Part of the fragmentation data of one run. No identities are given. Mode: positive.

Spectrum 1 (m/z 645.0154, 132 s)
389.1454:33
583.2147:39
625.2344:39
643.1778:36
643.2445:999
645.0117:63

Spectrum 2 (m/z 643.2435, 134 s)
148.0344:19
321.0961:32
330.1048:68
622.0344:19
625.2258:23
643.2419:999

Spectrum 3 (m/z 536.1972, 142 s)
81.0324:83
85.0275:86
143.0696:70
166.0466:133
208.0610:128
262.0601:69
280.0816:195
281.0840:69
298.0905:999
299.0913:138

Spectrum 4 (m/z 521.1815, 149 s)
301.0851:160
312.0915:80
321.0997:999
322.1048:103
330.1057:240
411.1314:88
431.1517:180
440.1761:84
481.1264:118
521.1801:693

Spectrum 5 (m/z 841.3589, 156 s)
97.0275:155
127.0383:53
143.0674:999
144.0725:114
145.0467:60
173.0773:56
185.0791:130
203.0884:485
221.0987:228
706.7947:52

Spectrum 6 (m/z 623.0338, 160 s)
393.9693:123
413.9783:98
415.9711:121
455.9857:130
475.9930:197
477.9886:307
540.0056:847
541.0059:115
558.0179:339
623.0322:999

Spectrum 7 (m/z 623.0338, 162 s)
393.9716:117
413.9761:97
415.9680:105
455.9824:106
475.9909:140
477.9881:307
540.0057:923
541.0067:90
558.0151:246
623.0316:999

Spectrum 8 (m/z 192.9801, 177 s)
65.0387:67
80.0483:699
81.0316:57
92.0473:58
108.0427:999
109.0269:35
110.0594:30
136.0373:402
178.0468:59

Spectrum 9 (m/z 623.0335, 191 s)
289.9381:77
393.9709:165
415.9704:94
455.9840:110
475.9946:185
477.9888:329
540.0066:890
541.0107:89
558.0168:288
623.0314:999

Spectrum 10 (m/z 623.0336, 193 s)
393.9697:146
413.9749:116
415.9751:82
455.9873:112
475.9931:177
477.9876:369
540.0056:943
541.0125:103
558.0150:283
623.0312:999

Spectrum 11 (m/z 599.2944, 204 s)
229.1545:999
537.7886:260

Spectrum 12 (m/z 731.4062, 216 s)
460.8774:5
469.7467:5
644.0106:23
645.0103:5
729.4252:5
731.4050:999

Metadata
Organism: Homo sapiens
MS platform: maXis
This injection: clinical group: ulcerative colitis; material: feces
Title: IBD 200 Human Fecal and Serum Samples 020520
Keywords: human, fecal, IBD
